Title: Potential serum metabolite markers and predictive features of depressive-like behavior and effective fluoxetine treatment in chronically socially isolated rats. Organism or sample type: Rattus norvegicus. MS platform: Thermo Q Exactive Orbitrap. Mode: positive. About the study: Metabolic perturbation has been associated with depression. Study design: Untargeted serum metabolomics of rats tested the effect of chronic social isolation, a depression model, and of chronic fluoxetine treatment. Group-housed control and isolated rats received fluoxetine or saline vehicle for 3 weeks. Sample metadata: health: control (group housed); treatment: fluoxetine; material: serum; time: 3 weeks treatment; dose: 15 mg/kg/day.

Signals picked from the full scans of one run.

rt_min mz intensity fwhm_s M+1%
20.19 255.9434 5.8e4 33 -
20.19 142.0973 4.7e4 20 -
20.19 241.0490 2.5e4 36 -
20.24 102.0548 2.7e5 43 -
20.24 185.0233 6.6e4 33 -
20.24 83.0683 5.2e4 23 -
20.24 143.9965 3.8e4 36 -
20.24 310.9855 2.5e4 30 -
20.24 370.9560 2.0e4 43 -
20.29 61.0286 2.1e5 115 -
20.29 167.0068 5.5e4 30 -
20.29 83.0399 4.1e4 92 -
20.29 227.0445 3.1e4 49 -
20.29 102.5353 2.7e4 26 -
20.29 164.1067 2.2e4 382 -
20.29 236.1637 2.0e4 82 -
20.35 103.1228 3.1e5 20 -
20.40 125.9815 2.8e4 30 -
20.40 237.9993 2.1e4 46 -
20.46 132.1017 6.8e5 46 -
20.46 152.0703 6.2e4 535 -
20.46 413.2648 3.9e4 152 -
20.46 180.0653 3.3e4 208 -
20.51 104.1068 1.5e6 20 -
20.51 264.9601 2.6e4 89 -
20.51 332.9472 2.4e4 92 -
20.51 238.0823 2.1e4 79 -
20.68 144.9819 7.3e5 30 -
20.68 139.0177 5.1e5 30 -
20.68 114.0660 4.7e5 30 -
20.68 141.1132 2.7e5 30 -
20.68 185.0231 3.9e4 20 -
20.68 123.0913 2.6e4 23 -
20.68 133.0857 2.0e4 333 -
20.73 166.1224 2.1e4 340 -
20.84 104.1068 1.3e6 26 -
21.01 64.0159 8.1e5 66 -
21.01 102.0548 2.6e5 53 -
21.01 226.9510 1.1e5 274 -
21.01 83.0517 7.8e4 20 -
21.01 218.1608 4.8e4 13 -
21.06 60.0558 3.0e5 33 -
21.06 216.9223 3.5e4 294 -
21.06 168.0652 3.0e4 105 -
21.06 123.0911 2.4e4 30 -
21.12 105.0423 6.8e5 30 -
21.12 114.0660 4.0e5 40 -
21.12 114.0912 2.7e5 36 -
21.12 83.0489 2.5e4 92 -
21.17 132.1017 6.3e5 23 -
21.17 83.0804 4.6e4 16 -
21.17 81.0470 3.0e4 59 -
21.17 134.0598 2.0e4 327 -
21.17 149.0231 2.0e4 128 -
21.23 160.1806 5.5e4 224 -
21.23 188.1278 2.1e4 284 -
21.28 123.0912 2.2e4 36 -
21.39 89.1072 1.5e6 13 7
21.50 134.0810 2.4e4 89 -
21.50 83.0735 2.1e4 95 -
21.56 355.1539 9.5e4 30 19
21.56 388.3411 3.5e4 184 -
21.56 82.9448 2.1e4 138 -
21.61 104.1068 1.4e6 46 -
21.61 90.0549 5.1e5 20 -
21.61 84.0573 3.9e5 72 -
21.61 122.0790 7.3e4 568 -
21.61 83.0685 5.8e4 63 -
21.61 83.0396 4.4e4 33 -
21.61 240.1008 2.4e4 46 -
21.61 195.0873 2.2e4 247 -
21.61 222.1484 2.2e4 221 -
21.67 118.0861 1.2e6 59 -
21.67 132.1017 6.6e5 39 -
21.67 141.1132 2.6e5 40 -
21.67 79.0290 1.9e5 122 -
21.67 125.9857 8.1e4 82 -
21.67 81.0471 3.5e4 86 -
21.72 135.0026 1.0e5 112 -
21.72 107.9667 4.6e4 79 -
21.78 102.0548 2.5e5 20 -
21.78 140.0816 2.2e4 301 -
21.78 270.9769 2.0e4 72 -
21.83 84.0573 3.9e5 30 -
21.83 172.0577 2.1e4 36 -
21.94 124.0585 5.2e4 739 -
21.94 83.0803 4.3e4 66 -
22.00 83.0683 4.8e4 53 -
22.05 189.1707 2.4e4 13 -
22.16 174.1347 3.6e5 20 -
22.16 61.0286 2.1e5 96 -
22.21 118.0860 1.2e6 30 -
22.21 84.0806 9.6e5 353 -
22.21 64.0159 7.4e5 46 -
22.21 195.1224 3.1e5 862 -
22.21 102.0548 2.9e5 26 6
22.21 141.1132 2.8e5 43 -
22.21 82.0480 2.1e5 290 -
22.21 251.1849 5.1e4 514 -
22.21 123.0805 4.5e4 446 -
22.21 236.0832 4.2e4 591 -
22.21 81.0421 3.4e4 171 -
22.21 239.0968 2.7e4 16 -
22.21 123.0913 2.6e4 33 -
22.21 294.9381 2.2e4 102 -
22.21 225.1956 2.0e4 287 -
22.27 139.9876 1.4e6 26 5
22.27 184.9852 1.1e6 26 6
22.27 199.0008 9.2e5 26 7
22.27 181.0141 8.6e5 26 6
22.27 226.0116 5.2e5 23 9
22.27 182.0219 1.0e5 23 -
22.27 131.5333 9.8e4 23 -
22.27 60.0810 7.8e4 535 -
22.27 111.0200 7.6e4 23 -
22.27 140.9953 6.2e4 26 -
22.27 188.9782 5.5e4 23 -
22.27 202.9937 5.0e4 26 -
22.27 98.9606 4.7e4 26 -
22.27 156.9904 4.0e4 26 -
22.27 132.5310 3.8e4 16 -
22.27 112.0178 3.8e4 23 -
22.27 81.0426 3.0e4 102 -
22.27 238.0813 2.2e4 82 -
22.32 185.0070 4.2e4 23 -
22.32 157.9738 3.6e4 23 -
22.32 184.0174 3.4e4 26 -
22.32 143.9583 3.3e4 23 -
22.32 142.9909 2.7e4 13 -
22.38 143.9807 6.0e4 26 -
22.38 230.0046 3.4e4 23 -
22.38 215.9830 3.4e4 23 -
22.38 166.9986 2.6e4 16 -
22.38 83.0409 2.5e4 33 -
22.38 142.9864 2.4e4 30 -
22.38 100.9561 2.1e4 20 -
22.38 142.9833 2.0e4 23 -
22.43 123.0551 6.9e5 69 -
22.43 132.1017 6.2e5 30 -
22.43 116.0704 6.2e5 301 -
22.43 90.0548 4.9e5 43 -
22.43 320.2170 2.0e5 20 20
22.43 158.9638 8.4e4 168 -
22.43 97.0395 7.3e4 929 -
22.43 89.0708 7.2e4 611 -
22.43 371.3145 5.6e4 558 -
22.43 228.2318 4.7e4 713 -
22.43 413.2651 4.4e4 204 -
22.43 77.0700 4.2e4 548 -
22.43 134.0710 2.4e4 234 -
22.43 112.0392 2.2e4 175 -
22.49 124.0391 1.9e5 561 -
22.49 195.9931 2.1e4 254 -
22.49 108.0573 2.0e4 416 -
22.65 185.9830 6.3e4 23 -
22.65 189.0730 5.8e4 76 -
22.65 251.1593 5.5e4 36 -
22.65 140.9854 4.1e4 20 -
22.65 199.9987 3.2e4 20 -
22.71 61.0398 9.7e5 412 -
22.71 90.0548 4.5e5 40 -
22.71 88.1119 1.8e5 773 -
22.76 158.0962 7.7e4 382 -
22.76 100.0788 5.2e4 46 -
22.76 402.9011 3.8e4 43 -
22.76 109.0222 3.5e4 30 -
22.76 243.0170 3.3e4 43 -
22.76 110.5212 3.2e4 16 -
22.76 215.9795 2.6e4 43 -
22.76 174.9531 2.0e4 46 -
22.82 104.1068 1.6e6 40 -
22.82 114.0660 3.8e5 26 -
22.82 60.0558 3.3e5 92 -
22.82 61.0286 1.9e5 53 -
22.82 168.1227 1.5e5 558 -
22.82 209.9456 1.5e5 46 -
22.82 179.0137 6.9e4 33 -
22.82 172.9560 6.3e4 46 -
22.82 318.8858 3.5e4 30 -
22.82 141.9533 3.2e4 20 -
22.82 250.9718 2.8e4 59 -
22.82 240.1006 2.7e4 26 -
22.82 155.9687 2.2e4 20 -
22.87 224.0112 1.5e6 36 6
22.87 138.9950 1.4e6 33 1
22.87 196.0164 7.7e5 33 5
22.87 110.0198 5.6e5 33 -
22.87 180.0215 5.3e5 33 3
22.87 180.9894 5.1e5 33 -
22.87 141.9579 4.2e5 33 -
22.87 153.0106 3.4e5 36 5
22.87 155.9735 3.2e5 33 -
22.87 195.0051 3.1e5 33 -
22.87 169.9769 3.0e5 33 -
22.87 102.0548 2.7e5 30 -
22.87 328.9145 2.3e5 30 18
22.87 113.9632 2.3e5 33 -
22.87 238.0267 2.2e5 36 -
22.87 137.9872 2.0e5 33 9
22.87 128.9505 1.9e5 33 -
22.87 152.9946 1.8e5 33 -
22.87 201.9905 1.8e5 40 -
22.87 342.9301 1.5e5 26 -
22.87 111.9842 1.1e5 30 -
22.87 183.9851 1.0e5 36 -
22.87 213.9825 9.0e4 46 -
22.87 216.0062 8.5e4 36 -
22.87 136.9998 8.3e4 30 -
22.87 331.9139 6.8e4 40 -
22.87 155.9903 6.7e4 26 -
22.87 287.8881 6.4e4 26 -
22.87 194.0211 5.3e4 36 -
22.87 129.9583 4.9e4 30 -
22.87 172.1521 4.8e4 224 -
22.87 312.9420 4.6e4 40 -
22.87 130.5331 4.4e4 30 -
22.87 198.0321 4.3e4 36 -
22.87 183.9816 3.8e4 33 -
22.87 372.9404 3.7e4 43 -
22.87 178.0262 3.6e4 30 -
22.87 194.0371 3.5e4 30 -
22.87 301.9034 3.5e4 26 -
22.87 158.1537 3.4e4 267 -
22.87 89.5065 3.2e4 36 -
22.87 167.9817 3.1e4 26 -
22.87 151.0153 3.0e4 23 -
22.87 355.8749 2.9e4 30 -
22.87 96.9602 2.9e4 26 -
22.87 211.0035 2.4e4 20 -
22.87 326.9188 2.3e4 26 -
22.87 241.0010 2.1e4 36 -
22.93 97.9681 7.6e4 36 -
22.93 222.0159 7.1e4 36 -
22.93 100.0789 3.9e4 59 -
22.93 110.5216 3.3e4 23 -
22.93 101.0725 3.1e4 46 -
22.93 369.8905 2.3e4 26 -
22.98 139.9626 2.6e4 30 -
22.98 154.9963 2.0e4 20 -
23.04 144.9819 1.2e6 368 -
23.04 118.0860 1.1e6 40 -
23.04 146.9801 5.2e5 281 5
23.04 157.0056 2.4e5 33 -
23.04 83.0685 7.0e4 43 -
23.04 139.9983 5.9e4 33 -
23.04 182.9942 5.0e4 16 -
23.04 181.9926 2.7e4 33 -
23.04 128.0618 2.3e4 343 -
23.04 123.0913 2.3e4 59 -
23.04 215.0108 2.2e4 30 -
23.09 132.1017 5.6e5 59 -
23.09 114.0660 3.6e5 43 -
23.09 141.1132 2.8e5 26 -
23.09 199.9749 2.3e4 49 -
23.20 174.0815 2.4e4 198 -
23.20 172.0964 2.0e4 122 -
23.26 84.0573 4.1e5 49 -
23.26 83.0579 3.8e5 63 -
23.26 60.0558 3.1e5 56 -
23.26 114.0911 2.8e5 23 -
23.26 151.0962 2.3e5 555 -
23.26 75.0916 1.5e5 23 -
23.26 393.2966 8.4e4 247 -
23.26 89.0789 6.9e4 300 -
23.26 147.1682 4.0e4 26 -
23.26 239.0967 3.7e4 125 -
23.26 98.0962 2.0e4 419 -
23.31 123.0551 6.9e5 76 -
23.31 240.1056 8.9e4 535 -
23.31 234.9272 2.7e4 46 -
23.31 106.0860 2.2e4 178 -
23.37 238.1149 2.7e4 155 -
23.37 269.2103 2.3e4 241 -
23.48 238.0816 2.3e4 79 -
23.53 186.0183 2.0e4 36 -
23.59 88.0755 1.3e6 82 -
23.59 105.0422 7.1e5 23 -
23.59 96.0442 1.8e5 555 7
23.59 75.0997 1.2e5 819 -
23.59 212.1487 8.9e4 726 -
23.59 232.1116 5.2e4 264 -
23.59 250.1771 5.2e4 252 -
23.70 114.0660 3.4e5 49 -
23.70 83.0399 4.4e4 36 -
23.81 270.9769 2.1e4 129 -
24.03 118.0860 1.1e6 76 -
24.03 105.0422 8.9e5 50 -
24.03 64.0159 8.2e5 53 -
24.03 132.1017 5.5e5 23 -
24.03 90.0548 4.2e5 63 -
24.03 84.0573 4.0e5 46 -
24.03 114.0912 2.8e5 89 -
24.03 141.1132 2.8e5 26 -
24.03 124.0887 2.2e5 512 -
24.03 135.0026 9.8e4 215 -
24.03 391.2834 6.0e4 515 -
24.03 83.0804 4.3e4 36 -
24.03 137.0707 3.2e4 211 -
24.03 116.0799 2.6e4 412 -
24.08 104.1068 1.6e6 23 -
24.08 123.0551 6.9e5 33 -
24.08 102.0548 2.5e5 59 -
24.25 190.9790 3.7e5 33 6
24.25 130.0860 3.2e5 49 -
24.25 204.9946 1.1e5 30 -
24.25 206.9914 6.6e4 30 -
24.25 208.9903 4.1e4 26 -
24.25 123.0913 2.3e4 53 -
24.30 194.9747 1.5e5 33 -
24.30 100.0720 2.6e4 26 -
24.30 146.9892 2.3e4 30 -
24.30 149.9522 2.3e4 30 -
24.36 236.1638 2.0e4 73 -
24.47 96.0571 2.0e4 76 -
24.52 104.1068 1.6e6 16 -
24.52 105.0422 8.1e5 20 -
24.52 141.1132 2.7e5 23 -
24.52 83.0539 4.8e4 26 -
24.52 163.1326 2.1e4 280 -
24.58 84.0572 4.4e5 16 -
24.58 114.0660 3.0e5 26 -
24.58 79.0290 2.0e5 112 -
24.58 83.0512 7.9e4 26 -
24.63 165.0464 2.1e4 132 -
24.69 141.1132 2.3e5 20 -
24.69 133.0630 2.2e4 26 -
24.74 105.0422 8.2e5 16 -
24.74 132.1016 5.0e5 13 -
24.74 60.0558 2.8e5 20 -
24.80 83.0804 4.6e4 96 -
24.85 84.0573 4.3e5 20 -
24.85 83.0689 6.8e4 33 -
24.91 114.0912 2.7e5 17 -
24.91 60.0558 2.4e5 23 -
24.91 61.0286 1.5e5 70 -
24.91 137.9982 6.6e4 50 -
24.91 223.0144 3.3e4 69 -
24.91 179.0248 2.0e4 40 -
24.96 181.9879 3.4e5 53 -
24.96 196.0036 1.1e5 50 10
24.96 153.9931 6.2e4 50 -
25.02 83.0520 6.7e4 33 -
25.07 82.0480 2.2e5 23 -
25.13 90.0548 3.3e5 20 -
25.13 109.5214 2.2e4 36 -
25.29 104.1068 1.5e6 17 -
25.29 118.0861 9.7e5 40 -
25.29 125.0150 3.8e5 40 -
25.29 60.0558 2.6e5 13 -
25.29 141.1132 2.4e5 30 -
25.29 114.0912 2.2e5 255 -
25.29 83.0800 5.3e4 13 -
25.35 82.0480 2.4e5 17 -
25.35 83.0523 6.0e4 30 -
25.35 115.0694 2.2e4 132 -
25.40 105.0424 6.5e5 20 -
25.40 132.9869 2.1e4 89 -
25.46 60.0558 2.6e5 20 -
25.46 83.0700 8.2e4 26 -
25.46 83.0401 4.9e4 76 -
25.46 187.1261 2.1e4 43 -
25.51 64.0159 8.2e5 37 -
25.51 105.0422 8.2e5 57 -
25.51 132.1017 5.6e5 70 -
25.51 84.0573 5.1e5 36 -
25.51 90.0548 3.4e5 17 -
25.51 114.0660 2.9e5 33 -
25.51 104.0704 1.9e5 69 -
25.51 238.1114 4.8e4 100 -
25.62 72.0808 1.8e5 37 -
25.68 83.0578 3.9e5 47 -
25.73 67.0417 1.7e5 512 -
25.85 96.0571 2.4e4 50 -
25.90 216.0063 2.0e4 60 -
25.96 84.0573 4.5e5 20 -
26.07 132.1017 5.7e5 30 -
26.07 90.0548 3.7e5 17 -
26.07 60.0558 2.5e5 37 -
26.07 61.0286 1.1e5 93 -
26.07 69.0447 8.4e4 90 -
26.07 83.0510 5.6e4 36 -
26.07 92.0367 2.1e4 119 -
26.12 66.0339 1.1e5 17 -
26.34 83.0576 4.4e5 40 -
26.34 88.0391 3.2e5 136 -
26.34 67.0417 2.0e5 23 -
26.34 83.0520 7.7e4 50 -
26.40 118.0861 1.1e6 73 -
26.40 64.0159 7.9e5 40 -
26.40 84.0572 5.4e5 33 -
26.40 72.0807 1.8e5 63 7
26.46 284.3305 5.2e4 177 -
26.46 96.0572 2.4e4 43 -
26.57 141.1132 2.1e5 37 -
26.57 83.0402 4.0e4 37 -
26.57 406.3283 2.9e4 30 -
26.62 61.0398 8.6e5 27 -
26.62 105.0422 8.5e5 17 -
26.62 88.0391 3.8e5 27 -
26.62 67.0417 2.0e5 30 -
